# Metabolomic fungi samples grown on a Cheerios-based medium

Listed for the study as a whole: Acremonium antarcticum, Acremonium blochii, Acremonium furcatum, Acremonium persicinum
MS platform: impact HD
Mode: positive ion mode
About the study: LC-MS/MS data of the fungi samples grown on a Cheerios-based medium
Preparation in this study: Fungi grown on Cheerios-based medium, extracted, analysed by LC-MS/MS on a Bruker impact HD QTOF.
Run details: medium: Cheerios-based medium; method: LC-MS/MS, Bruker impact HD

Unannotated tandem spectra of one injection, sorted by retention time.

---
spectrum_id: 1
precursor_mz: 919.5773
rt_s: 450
m_z: [919.5775, 863.5131, 864.5173, 279.1559, 266.1499]
abundance: [100, 3, 1, 1, 1]

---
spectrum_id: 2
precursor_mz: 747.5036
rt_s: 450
m_z: [747.5043, 745.4857, 123.0404, 691.4401, 385.1823, 137.0554, 197.0757, 181.0828, 255.1196, 329.1560, 195.1000, 211.0931, 237.1097, 387.1949, 253.1036, 193.0792, 745.4073, 183.0630]
abundance: [100, 12, 3, 2, 2, 2, 2, 2, 2, 2, 1, 1, 1, 1, 1, 1, 1, 1]

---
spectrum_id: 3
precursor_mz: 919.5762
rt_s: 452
m_z: [919.5753, 863.5145, 864.5208, 255.1153]
abundance: [100, 2, 1, 1]

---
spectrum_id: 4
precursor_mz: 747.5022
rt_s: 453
m_z: [747.5018, 745.4890, 691.4373, 123.0396, 255.1213, 197.0767, 181.0824, 137.0565, 385.1848, 253.1048, 387.1981, 383.1628, 211.0940, 341.1577, 325.1626, 745.6049, 692.4462, 311.1465]
abundance: [100, 9, 3, 2, 2, 2, 2, 1, 1, 1, 1, 1, 1, 1, 1, 1, 1, 1]

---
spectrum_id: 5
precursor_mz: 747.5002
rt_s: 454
m_z: [747.5010, 745.4868, 691.4431, 123.0409, 693.4515, 195.0965, 251.1257, 692.4445, 181.0816, 329.1593, 255.1181, 694.4552, 385.1808, 311.1466, 745.5842, 267.1198, 197.0775, 209.0760]
abundance: [100, 9, 3, 2, 2, 1, 1, 1, 1, 1, 1, 1, 1, 1, 1, 1, 1, 1]

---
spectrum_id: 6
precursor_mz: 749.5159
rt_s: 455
m_z: [749.5159, 747.5004, 693.4568, 746.4879]
abundance: [100, 46, 4, 3]

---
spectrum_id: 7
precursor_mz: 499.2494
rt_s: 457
m_z: [123.0405, 181.0830, 209.0776, 179.0671, 137.0561, 237.1074, 197.0754, 223.0925, 253.1058, 295.1510, 251.1248, 255.1194, 195.0971, 165.0486, 369.1848, 235.1267, 269.1342, 121.0618]
abundance: [100, 75, 71, 57, 55, 50, 50, 43, 42, 39, 38, 38, 38, 35, 35, 33, 33, 32]

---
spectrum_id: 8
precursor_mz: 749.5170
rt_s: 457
m_z: [749.5158, 747.5008, 693.4553, 123.0399, 237.1069, 295.1460, 137.0553, 181.0813, 179.0665, 694.4595, 255.1202, 385.1795, 193.0814, 415.1872, 197.0767, 209.0769, 223.0927, 329.1559]
abundance: [100, 20, 3, 3, 2, 2, 2, 2, 2, 2, 2, 1, 1, 1, 1, 1, 1, 1]

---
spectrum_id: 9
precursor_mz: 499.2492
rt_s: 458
m_z: [123.0394, 209.0775, 195.0963, 181.0827, 237.1090, 121.0599, 295.1484, 197.0773, 255.1161, 251.1256, 137.0558, 183.0627, 309.1658, 177.0885, 267.1187, 179.0653, 253.0995, 369.1918]
abundance: [100, 75, 70, 63, 60, 59, 52, 51, 48, 46, 45, 45, 36, 31, 29, 29, 28, 27]

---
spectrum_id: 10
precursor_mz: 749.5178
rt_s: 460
m_z: [749.5184, 747.4999, 255.1191, 123.0412, 693.4595, 385.1868, 209.0756, 181.0855, 237.1074, 387.1977, 235.1292, 138.0608, 137.0542, 747.3956, 197.0791, 195.0955, 253.0988, 694.4604]
abundance: [100, 17, 5, 5, 4, 3, 3, 3, 3, 3, 3, 2, 2, 2, 2, 2, 2, 2]

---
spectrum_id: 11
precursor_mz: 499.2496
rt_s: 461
m_z: [123.0397, 255.1191, 137.0555, 181.0810, 193.0827, 237.1058, 179.0658, 223.0930, 499.2463, 251.0907, 195.0983, 179.1044, 251.1256, 369.1844, 311.1396, 267.1192, 121.0597, 239.0900]
abundance: [100, 54, 53, 51, 43, 42, 37, 37, 34, 34, 34, 27, 25, 24, 23, 22, 21, 21]

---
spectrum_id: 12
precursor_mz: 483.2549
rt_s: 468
m_z: [123.0410, 122.0954, 237.1076, 483.2592, 181.0819, 137.0564, 121.0617, 295.1555, 351.1779, 223.0922, 277.1410, 179.0658, 193.0833, 235.1297, 253.1051, 221.0763, 293.1350, 251.1261]
abundance: [100, 61, 58, 57, 56, 48, 36, 34, 33, 30, 29, 28, 27, 27, 26, 23, 23, 23]

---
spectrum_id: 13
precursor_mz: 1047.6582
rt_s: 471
m_z: [1047.6577, 123.0386, 991.5944, 992.5891, 197.0757, 211.0634, 295.1551, 193.0813, 490.2042, 181.0817, 195.0551]
abundance: [100, 1, 1, 1, 1, 1, 1, 1, 1, 1, 1]

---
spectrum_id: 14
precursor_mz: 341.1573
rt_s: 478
m_z: [209.0790, 183.0598, 341.1544, 191.0685, 339.1780, 123.0395, 109.0640, 121.0593, 123.0751, 210.0796, 163.1159, 155.0647, 251.0875, 255.1186, 293.1412, 163.0709, 253.1420, 339.1399]
abundance: [100, 36, 19, 12, 12, 12, 10, 10, 9, 9, 9, 8, 8, 8, 8, 7, 7, 7]

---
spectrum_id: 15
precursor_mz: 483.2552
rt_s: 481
m_z: [181.0824, 209.0766, 237.1101, 123.0409, 193.0818, 483.2601, 223.0925, 235.1314, 197.0779, 137.0553, 122.0953, 267.1167, 177.0873, 293.1706, 481.2519, 253.1020, 179.0651, 221.1127]
abundance: [100, 90, 84, 83, 73, 70, 69, 65, 64, 49, 48, 47, 46, 45, 45, 44, 44, 43]

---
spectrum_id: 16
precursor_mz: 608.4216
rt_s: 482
m_z: [608.4222, 605.4290, 123.0417, 329.1590, 197.0771, 323.1475, 193.0821, 237.1091, 606.4260, 351.1790, 253.1053, 293.1351, 309.1651, 181.0820, 249.1095, 295.1484, 269.1332, 309.1326]
abundance: [100, 12, 7, 7, 6, 6, 6, 5, 5, 4, 4, 4, 4, 4, 3, 3, 3, 3]

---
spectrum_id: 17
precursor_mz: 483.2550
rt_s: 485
m_z: [181.0828, 223.0953, 209.0782, 295.1542, 123.0404, 237.1094, 179.1039, 137.0573, 483.2559, 353.1973, 179.0680, 195.0983, 253.1393, 177.0887, 255.1195, 193.0840, 122.0971, 197.0768]
abundance: [100, 85, 80, 78, 77, 71, 67, 60, 52, 51, 42, 42, 41, 40, 39, 39, 38, 38]

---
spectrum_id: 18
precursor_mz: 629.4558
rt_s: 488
m_z: [629.4551, 347.1974, 195.0997, 237.1095, 123.0401, 255.1210, 329.1580, 197.0769, 323.1458, 181.0839, 313.1642, 311.1466, 137.0562, 325.1619, 309.1328, 295.1519, 341.1571, 369.1870]
abundance: [100, 20, 15, 15, 15, 15, 13, 13, 12, 10, 10, 10, 10, 9, 9, 8, 8, 8]

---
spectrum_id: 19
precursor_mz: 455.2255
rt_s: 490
m_z: [209.0779, 123.0397, 455.2269, 267.1187, 195.1004, 181.0827, 253.1050, 165.0510, 325.1635, 197.0781, 237.1120, 193.0824, 137.0585, 453.2467, 265.1007, 251.0888, 251.1245, 255.1192]
abundance: [100, 84, 71, 58, 54, 45, 44, 40, 39, 38, 38, 38, 37, 37, 36, 35, 33, 33]

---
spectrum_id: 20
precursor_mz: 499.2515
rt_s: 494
m_z: [181.0827, 123.0407, 195.0998, 255.1194, 267.1216, 177.0882, 235.1313, 251.1267, 237.1093, 137.0580, 179.1031, 197.0788, 239.1264, 179.0672, 183.0634, 209.0758, 121.0626, 295.1509]
abundance: [100, 87, 76, 73, 54, 49, 48, 46, 44, 44, 44, 43, 42, 41, 39, 39, 37, 35]

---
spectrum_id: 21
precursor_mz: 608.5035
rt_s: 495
m_z: [608.5031, 323.1952, 327.2266, 605.4375, 606.4368, 123.0405, 328.2639, 237.1125, 181.0847, 255.1177, 193.0844, 267.1185, 329.1595, 328.2395, 279.1211, 303.2337, 122.0956, 137.0559]
abundance: [100, 12, 6, 6, 5, 4, 4, 2, 2, 2, 2, 2, 2, 2, 2, 2, 2, 2]

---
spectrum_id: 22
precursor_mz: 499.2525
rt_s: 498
m_z: [123.0413, 181.0821, 255.1195, 137.0569, 195.0975, 237.1097, 209.0777, 253.1055, 499.2502, 295.1528, 235.1300, 223.0924, 183.0622, 309.1693, 369.1908, 121.0615, 221.1125, 251.1267]
abundance: [100, 77, 66, 57, 49, 47, 46, 38, 36, 36, 31, 29, 28, 27, 25, 24, 24, 24]

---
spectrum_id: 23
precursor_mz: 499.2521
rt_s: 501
m_z: [181.0826, 123.0402, 295.1516, 223.0952, 179.0664, 195.0966, 237.1085, 137.0555, 197.0788, 255.1207, 121.0614, 193.0832, 267.1172, 497.2405, 253.1405, 235.1340, 163.0710, 205.0799]
abundance: [100, 70, 56, 53, 50, 49, 49, 48, 46, 46, 39, 37, 33, 32, 30, 27, 26, 26]

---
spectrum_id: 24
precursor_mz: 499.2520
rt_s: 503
m_z: [123.0392, 255.1210, 181.0828, 137.0549, 237.1103, 209.0764, 295.1546, 235.1293, 193.0855, 179.0667, 497.2720, 223.0978, 183.0634, 251.1267, 195.0976, 367.1746, 293.1372, 197.0785]
abundance: [100, 88, 68, 61, 58, 48, 46, 43, 40, 39, 38, 37, 37, 33, 32, 32, 31, 30]

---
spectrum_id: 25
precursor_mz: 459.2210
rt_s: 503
m_z: [457.3500, 137.0566, 123.0412, 269.1363, 255.1219, 165.0531, 181.0820, 253.1041, 197.0760, 193.0862, 313.1632, 195.0946, 209.0770, 251.1229, 239.0904, 183.0604, 121.0612, 456.3594]
abundance: [100, 46, 44, 31, 30, 27, 25, 17, 16, 15, 14, 13, 13, 13, 12, 12, 12, 9]

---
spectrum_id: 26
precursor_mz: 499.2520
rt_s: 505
m_z: [123.0401, 181.0827, 237.1093, 137.0570, 255.1181, 179.0680, 295.1517, 253.1053, 209.0777, 223.0925, 193.0826, 197.0773, 267.1196, 309.1696, 195.0969, 293.1727, 239.1254, 251.1234]
abundance: [100, 77, 73, 66, 58, 51, 45, 37, 34, 34, 33, 31, 31, 28, 28, 26, 25, 24]

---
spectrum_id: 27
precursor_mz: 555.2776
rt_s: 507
m_z: [123.0403, 181.0822, 553.4806, 295.1527, 251.1239, 195.0981, 237.1102, 193.0827, 197.0798, 313.1634, 137.0563, 553.2971, 309.1301, 223.0895, 253.1039, 293.1348, 179.0660, 337.1635]
abundance: [100, 60, 48, 41, 33, 32, 32, 28, 28, 25, 25, 25, 21, 20, 20, 19, 19, 19]

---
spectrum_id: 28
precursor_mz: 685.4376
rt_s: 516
m_z: [685.4377]
abundance: [100]

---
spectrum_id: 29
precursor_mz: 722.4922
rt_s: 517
m_z: [685.4374, 686.4414, 551.3295, 495.2668, 607.3925, 663.4554, 608.3946, 552.3314, 664.4603, 496.2707]
abundance: [100, 23, 19, 16, 15, 11, 6, 6, 5, 5]

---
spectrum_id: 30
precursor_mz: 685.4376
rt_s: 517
m_z: [685.4377]
abundance: [100]

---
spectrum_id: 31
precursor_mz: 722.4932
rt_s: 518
m_z: [685.4374, 686.4402, 551.3289, 607.3925, 495.2657, 663.4547, 552.3320, 608.3948, 664.4581]
abundance: [100, 22, 14, 12, 12, 7, 5, 4, 4]

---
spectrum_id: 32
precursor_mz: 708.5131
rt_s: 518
m_z: [551.3290, 607.3939, 495.2656, 663.4566, 608.3965, 552.3312, 664.4573, 496.2682, 439.2012, 687.4671, 665.4611, 708.5075, 497.2774, 181.0841, 123.0402, 255.1203, 137.0547, 209.0768]
abundance: [100, 87, 81, 74, 39, 38, 34, 29, 20, 15, 10, 8, 8, 8, 8, 8, 7, 7]

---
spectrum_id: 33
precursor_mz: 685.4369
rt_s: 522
m_z: [685.4381, 123.0404, 181.0812, 255.1214, 209.0773, 237.1102, 137.0556, 267.1184, 197.0762, 195.0989, 253.1049, 311.1442, 183.0634, 341.1560, 295.1507, 329.1551, 381.1910, 193.0811]
abundance: [100, 15, 9, 9, 7, 7, 6, 6, 5, 5, 5, 5, 4, 4, 4, 4, 4, 4]

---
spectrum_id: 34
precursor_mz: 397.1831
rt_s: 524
m_z: [209.0784, 397.1851, 123.0418, 267.1226, 207.0986, 137.0567, 237.1107, 395.1993, 183.0611, 265.1051, 121.0603, 395.1694, 193.0814, 223.0912, 137.0945, 179.1043, 203.1025, 395.3522]
abundance: [100, 65, 64, 61, 47, 47, 46, 43, 35, 33, 31, 28, 27, 27, 26, 26, 26, 24]

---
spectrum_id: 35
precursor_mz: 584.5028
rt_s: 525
m_z: [584.5023, 308.2942, 306.2790, 123.0401, 326.3065, 329.1566, 137.0559, 328.2615, 181.0830, 295.1539, 209.0775, 324.2918, 223.0931, 179.0653, 323.1475, 195.0984, 237.1092, 197.0778]
abundance: [100, 18, 15, 5, 5, 4, 4, 4, 4, 4, 3, 3, 3, 3, 3, 3, 3, 2]

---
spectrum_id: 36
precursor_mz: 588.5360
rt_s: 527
m_z: [306.2787, 308.2942, 307.2814, 324.2898, 326.3047, 309.2971, 325.2923]
abundance: [100, 40, 22, 21, 11, 10, 6]

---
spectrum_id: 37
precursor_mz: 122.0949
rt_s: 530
m_z: [122.0953, 106.0639, 107.0705, 79.0545, 120.0787, 105.0409, 77.0353, 108.0759]
abundance: [100, 33, 18, 17, 15, 5, 4, 3]

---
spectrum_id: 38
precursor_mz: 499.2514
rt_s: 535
m_z: [123.0406, 181.0819, 255.1170, 237.1089, 195.0979, 209.0764, 137.0570, 295.1509, 235.1288, 165.0514, 179.0674, 197.0744, 251.1209, 267.1208, 499.2511, 221.1120, 253.1062, 121.0615]
abundance: [100, 79, 55, 52, 43, 40, 37, 34, 33, 33, 32, 29, 26, 26, 24, 24, 24, 23]

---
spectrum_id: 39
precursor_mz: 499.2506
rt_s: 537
m_z: [123.0401, 237.1097, 181.0830, 197.0786, 137.0554, 195.0990, 223.0946, 255.1188, 251.1215, 295.1517, 179.0662, 309.1676, 209.0751, 369.1898, 253.1410, 253.1053, 121.0602, 179.1022]
abundance: [100, 73, 60, 48, 47, 46, 41, 38, 38, 38, 34, 30, 30, 29, 27, 26, 25, 24]

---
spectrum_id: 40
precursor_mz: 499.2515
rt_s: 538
m_z: [123.0401, 181.0817, 255.1196, 237.1086, 137.0560, 235.1292, 195.0978, 209.0774, 197.0777, 295.1516, 193.0808, 497.2631, 253.1008, 179.0681, 251.1230, 309.1678, 221.1129, 177.0869]
abundance: [100, 89, 79, 69, 50, 47, 45, 45, 44, 44, 40, 37, 33, 32, 30, 29, 27, 26]

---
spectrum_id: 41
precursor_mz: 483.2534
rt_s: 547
m_z: [123.0391, 181.0824, 237.1082, 295.1507, 223.0929, 137.0544, 179.0674, 209.0780, 195.0991, 122.0955, 251.1214, 481.2617, 483.2545, 179.1029, 353.1954, 235.1279, 177.0864, 267.1204]
abundance: [100, 70, 61, 55, 36, 36, 35, 34, 34, 34, 32, 31, 28, 27, 23, 22, 21, 21]

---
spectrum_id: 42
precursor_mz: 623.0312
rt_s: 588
m_z: [623.0345, 540.0057, 477.9950, 558.0172, 455.9827, 541.0092, 393.9695, 475.9954, 413.9769, 415.9710, 351.9578, 416.9576, 457.9803, 349.9644, 269.9378, 414.9599, 288.9335, 411.9707]
abundance: [100, 98, 24, 24, 18, 14, 13, 13, 12, 10, 9, 6, 6, 6, 6, 5, 5, 5]

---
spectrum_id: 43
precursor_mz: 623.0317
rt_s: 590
m_z: [623.0331, 540.0048, 558.0130, 477.9870, 455.9879, 413.9726, 393.9710, 415.9706, 541.0085, 354.9389, 475.9875, 351.9608, 457.9826, 289.9482, 291.9377, 478.9827, 394.9785, 494.0050]
abundance: [100, 83, 34, 32, 17, 15, 12, 10, 9, 9, 9, 9, 8, 8, 6, 6, 6, 5]

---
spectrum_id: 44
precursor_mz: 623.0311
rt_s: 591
m_z: [623.0318, 540.0040, 477.9882, 558.0174, 475.9899, 393.9669, 415.9713, 455.9800, 331.9552, 413.9721, 291.9347, 351.9584, 274.9344, 414.9751, 353.9586, 309.9542, 311.9415, 292.9175]
abundance: [100, 88, 40, 27, 21, 18, 12, 11, 10, 8, 8, 8, 7, 7, 6, 6, 6, 6]

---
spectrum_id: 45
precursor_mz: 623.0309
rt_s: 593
m_z: [623.0317, 540.0052, 477.9881, 558.0129, 413.9727, 393.9726, 475.9949, 455.9860, 541.0060, 415.9709, 289.9428, 351.9556, 290.9261, 331.9515, 457.9832, 373.9617, 353.9580, 274.9319]
abundance: [100, 87, 25, 23, 15, 14, 14, 14, 11, 10, 9, 7, 6, 6, 5, 4, 4, 4]
